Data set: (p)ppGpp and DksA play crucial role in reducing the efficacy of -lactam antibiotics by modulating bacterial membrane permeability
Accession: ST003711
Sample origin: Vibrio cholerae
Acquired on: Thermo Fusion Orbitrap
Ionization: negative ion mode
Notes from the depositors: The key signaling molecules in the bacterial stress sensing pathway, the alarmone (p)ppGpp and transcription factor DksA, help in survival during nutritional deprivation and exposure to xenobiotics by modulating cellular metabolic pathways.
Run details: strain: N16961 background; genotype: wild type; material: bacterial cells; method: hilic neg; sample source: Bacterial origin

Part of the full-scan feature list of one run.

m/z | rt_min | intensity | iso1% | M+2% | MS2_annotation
128.9594 | 3.78 | 7.0e4 | - | - |
477.1728 | 3.89 | 1.5e5 | 21 | - |
146.0174 | 3.89 | 1.3e5 | 19 | - |
300.1818 | 3.89 | 9.0e4 | 15 | - | C15H26NO5-
332.8328 | 3.89 | 7.4e4 | - | - |
182.9701 | 3.95 | 1.1e5 | 6 | 7 |
404.9036 | 3.95 | 9.2e4 | - | - |
218.9469 | 3.95 | 8.3e4 | 6 | 35 |
145.0141 | 3.98 | 2.4e6 | - | - | C5H5O5-
101.0242 | 3.98 | 8.6e5 | - | - | C4H5O3-
256.9028 | 3.98 | 2.0e5 | 7 | 42 |
328.9918 | 3.98 | 1.3e5 | 11 | 8 |
366.9477 | 3.98 | 1.2e5 | 12 | 14 |
355.9479 | 3.98 | 9.2e4 | 8 | - |
332.9922 | 3.98 | 9.1e4 | 11 | - |
137.0355 | 4.01 | 8.1e4 | - | - | C6H5N2O2-
240.9289 | 4.01 | 5.6e4 | - | - |
330.8354 | 4.07 | 1.0e5 | 7 | - |
118.9306 | 4.16 | 6.0e4 | - | - |
146.0457 | 4.22 | 4.9e5 | 6 | - |
245.0433 | 4.37 | 1.0e6 | 7 | 2 | C6H14O8P-
318.9759 | 4.37 | 6.3e4 | 9 | 43 |
128.9594 | 4.43 | 7.1e4 | - | - |
127.0011 | 4.43 | 5.8e4 | - | - |
116.9284 | 4.46 | 1.1e5 | - | - |
128.0352 | 4.52 | 4.4e5 | 5 | - |
108.9018 | 4.52 | 3.2e5 | - | - |
110.8988 | 4.52 | 2.2e5 | - | - |
267.0736 | 4.52 | 1.6e5 | - | - |
332.6970 | 4.52 | 1.1e5 | - | - |
325.1845 | 4.52 | 9.3e4 | 17 | - |
265.1481 | 4.52 | 9.3e4 | - | - |
258.7643 | 4.52 | 8.8e4 | - | - |
334.6942 | 4.52 | 7.4e4 | - | - |
217.0298 | 4.52 | 6.9e4 | - | - |
256.7672 | 4.52 | 6.4e4 | - | - |
155.0097 | 4.52 | 6.3e4 | - | - |
339.2001 | 4.52 | 5.7e4 | - | - |
164.0716 | 4.60 | 6.4e5 | 10 | - | C9H11NO2 [M-H]-
283.0784 | 4.60 | 1.7e5 | - | - |
256.0595 | 4.66 | 1.7e6 | 8 | 32 |
220.0827 | 4.66 | 5.9e4 | 10 | - |
215.0328 | 4.72 | 3.2e5 | - | - |
217.0299 | 4.72 | 1.1e5 | 7 | - |
179.0560 | 4.72 | 6.5e4 | 11 | - |
130.0872 | 4.75 | 1.9e6 | 7 | - | C6H12NO2-
117.0192 | 4.81 | 2.0e6 | 4 | 1 | C4H5O4-
73.0293 | 4.81 | 1.9e5 | 3 | - |
338.1095 | 4.81 | 5.9e4 | - | - |
282.0846 | 4.93 | 9.3e5 | 11 | 1 |
344.1829 | 4.93 | 1.7e5 | 18 | - | C15H26N3O6-
185.0455 | 4.96 | 1.4e6 | 9 | 1 | C8H9O5-
141.0556 | 4.96 | 7.2e5 | 8 | - | C7H9O3-
97.0657 | 4.96 | 6.5e5 | 6 | - |
318.0612 | 4.96 | 3.2e5 | 10 | 33 |
237.0617 | 4.96 | 1.7e5 | 9 | - | C8H13O8-
601.1531 | 4.96 | 8.2e4 | 20 | 29 | C20H26ClN10O10-
197.8079 | 4.99 | 1.5e5 | - | - |
195.8108 | 4.99 | 1.1e5 | - | - |
223.0015 | 4.99 | 9.2e4 | 9 | 10 |
199.8050 | 4.99 | 7.1e4 | - | - |
296.9341 | 5.02 | 6.7e4 | 12 | 44 |
153.8685 | 5.02 | 5.5e4 | - | - |
255.8222 | 5.08 | 8.0e4 | - | - |
257.8193 | 5.08 | 7.9e4 | - | - |
160.8419 | 5.17 | 2.2e5 | - | - |
162.8390 | 5.17 | 2.1e5 | - | - |
164.8360 | 5.17 | 7.4e4 | - | - |
94.9249 | 5.17 | 6.3e4 | - | - |
261.0552 | 5.20 | 1.1e5 | 9 | - | C9H13N2O5S-
92.9278 | 5.20 | 9.4e4 | - | - |
148.0436 | 5.29 | 2.4e5 | - | - |
188.9362 | 5.29 | 8.9e4 | - | - |
128.9594 | 5.29 | 6.7e4 | - | - |
134.8945 | 5.29 | 6.1e4 | - | - |
115.0035 | 5.32 | 1.1e6 | 4 | 1 |
231.0147 | 5.32 | 7.3e4 | - | - | C8H7O8-
117.0192 | 5.37 | 1.2e6 | 5 | 1 | C4H5O4-
73.0293 | 5.37 | 1.1e5 | - | - |
358.1986 | 5.40 | 5.5e4 | 16 | - | C16H28N3O6-
217.0484 | 5.43 | 4.2e5 | 6 | 34 |
181.0717 | 5.43 | 2.7e5 | 7 | - |
146.0821 | 5.49 | 2.2e5 | 7 | - | C6H12NO3-
237.0915 | 5.49 | 1.2e5 | - | - |
326.1458 | 5.49 | 5.4e4 | 14 | - | C12H24NO9-
215.0328 | 5.52 | 2.1e6 | 7 | 32 |
116.0715 | 5.52 | 9.6e5 | 5 | - |
179.0560 | 5.52 | 4.7e5 | 6 | 1 |
161.0454 | 5.52 | 9.7e4 | 8 | 7 | C6H9O5-
203.0561 | 5.52 | 8.4e4 | - | - | C8H11O6-
143.0348 | 5.52 | 8.1e4 | 10 | - | C6H7O4-
113.0242 | 5.52 | 8.0e4 | 6 | - |
239.0773 | 5.52 | 6.6e4 | 10 | - | C8H15O8-
89.0242 | 5.55 | 1.2e5 | - | - |
147.0297 | 5.58 | 6.9e5 | 5 | 1 | C5H7O5-
129.0192 | 5.58 | 1.9e5 | 5 | - |
180.0665 | 5.58 | 1.5e5 | - | - | C9H10NO3-
114.0559 | 5.64 | 5.7e5 | 5 | - |
245.0433 | 5.64 | 2.0e5 | 7 | - | C6H14O8P-
174.0407 | 5.64 | 1.1e5 | 7 | - |
